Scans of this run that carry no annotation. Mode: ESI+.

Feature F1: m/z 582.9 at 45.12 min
227.0	100
242.9	68
159.0	52
362.9	51
379.9	49
430.9	36
77.3	36
581.3	34
311.9	30
378.9	27
341.2	27
189.0	26
537.9	26
126.1	26
579.7	25
581.3	25
107.0	25
174.9	25
215.8	25
511.4	25
541.0	25
364.1	23
547.3	23
580.3	23
222.0	23
258.9	23
312.9	23
108.9	22

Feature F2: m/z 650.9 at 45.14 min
446.9	100
648.5	98
242.9	84
378.9	58
430.9	57
646.8	50
379.9	48
174.9	45
447.9	44
465.2	43
355.1	42
610.4	42
245.1	39
515.9	39
176.0	37
446.8	37
647.4	37
147.6	36
363.9	36
599.9	36
420.9	36
452.2	36
109.3	35
154.3	34
176.9	34
451.1	33
515.9	33
647.4	33

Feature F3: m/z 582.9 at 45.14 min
378.9	100
362.9	87
310.9	81
580.4	77
446.9	63
159.0	59
242.9	58
536.4	56
191.5	50
430.9	50
253.0	50
147.1	49
294.9	49
538.4	48
581.3	48
420.9	47
96.4	46
108.0	45
244.9	45
124.9	44
418.3	44
579.4	44
227.0	43
488.3	43
547.3	42
107.0	41
159.0	41
311.9	40

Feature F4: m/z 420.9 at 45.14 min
354.4	100
355.4	41
227.0	18
304.8	6
149.4	6
379.4	6
185.9	6
259.0	5
354.3	5
266.9	5
252.9	5
329.2	5
272.9	5
150.1	5
213.9	5
275.7	5
304.1	5
284.9	4
313.8	4
115.1	4
216.9	4
235.8	4
249.1	4
419.3	4
224.0	4
256.8	4
320.8	4
421.2	4

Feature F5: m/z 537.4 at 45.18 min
537.4	100
227.0	18
159.0	14
230.9	12
514.7	12
217.1	11
232.0	11
486.6	10
266.0	10
269.0	10
533.9	10
363.9	9
200.9	9
139.1	8
174.9	8
228.0	8
233.0	8
198.0	8
242.9	7
327.2	7
362.9	7
403.1	7
401.9	7
498.9	7
515.5	7
270.9	7
420.8	7
243.9	7

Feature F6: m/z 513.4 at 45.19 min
227.0	100
510.3	99
159.0	80
242.9	75
376.4	75
49.4	72
513.3	66
363.0	62
174.9	58
330.9	54
243.0	53
511.8	53
513.6	50
388.9	49
429.3	49
378.9	48
287.2	47
157.1	46
381.1	46
446.9	46
510.9	46
436.7	45
310.9	44
381.3	44
513.4	44
98.3	43
108.0	43
511.3	43

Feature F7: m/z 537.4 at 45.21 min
537.4	100
242.9	20
227.0	17
537.3	15
68.3	14
63.2	13
130.0	13
503.3	13
537.7	13
466.2	13
266.0	12
463.2	12
115.6	12
270.3	12
198.0	11
217.6	11
162.9	11
377.3	11
233.4	10
468.3	10
535.4	10
378.9	10
497.4	10
116.1	10
135.0	10
435.9	10
184.1	9
229.0	9

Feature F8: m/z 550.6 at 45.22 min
550.6	100
532.4	49
547.5	47
529.7	44
547.4	37
242.9	37
391.6	37
81.7	36
195.1	35
434.9	35
298.4	34
430.9	34
548.3	34
550.3	34
159.0	33
533.2	33
122.9	32
192.9	31
403.0	31
281.9	30
266.2	29
550.5	28
175.9	27
383.2	27
517.3	27
197.0	27
232.1	27
276.7	27

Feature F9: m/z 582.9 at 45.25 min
227.0	100
242.9	66
378.9	66
159.0	61
174.9	42
430.9	42
514.9	34
430.4	34
175.0	33
243.9	31
244.9	31
310.9	31
581.3	31
579.4	28
227.0	28
580.9	27
310.9	26
352.7	26
397.9	26
579.3	26
580.4	26
240.9	25
546.8	25
446.9	24
393.3	24
253.2	23
493.3	23
505.3	23

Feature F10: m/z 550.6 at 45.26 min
550.6	100
159.0	20
481.3	19
550.3	19
430.9	18
362.9	18
548.3	18
526.0	17
396.9	15
382.2	15
469.9	15
498.9	15
174.9	14
548.4	14
58.5	14
201.1	14
547.9	14
102.1	14
548.5	14
492.4	13
501.3	13
348.9	13
349.9	13
547.4	13
550.7	13
551.0	13
317.2	13
177.3	12

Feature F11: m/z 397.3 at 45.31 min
354.4	100
355.4	28
353.3	23
142.1	23
311.3	20
69.6	18
355.1	17
312.4	17
394.2	17
395.4	16
397.1	16
159.0	16
247.1	16
269.2	16
103.4	15
357.2	15
306.3	14
196.2	14
397.2	14
329.3	14
379.3	14
90.0	13
228.9	13
329.2	13
354.4	13
328.2	13
397.4	12
167.9	12

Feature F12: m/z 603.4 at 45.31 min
227.0	100
603.4	99
159.0	88
362.9	61
601.4	56
430.9	53
603.4	44
578.6	43
118.8	43
363.9	43
601.9	43
569.3	41
218.9	38
600.8	38
242.9	36
259.9	36
600.0	36
174.9	36
228.0	36
470.4	36
579.0	35
230.9	34
292.1	34
600.9	34
189.1	33
498.9	33
567.9	33
195.0	33

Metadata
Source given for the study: mouse
Mass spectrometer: maXis
Project: Autism MIA mouse model 20140808
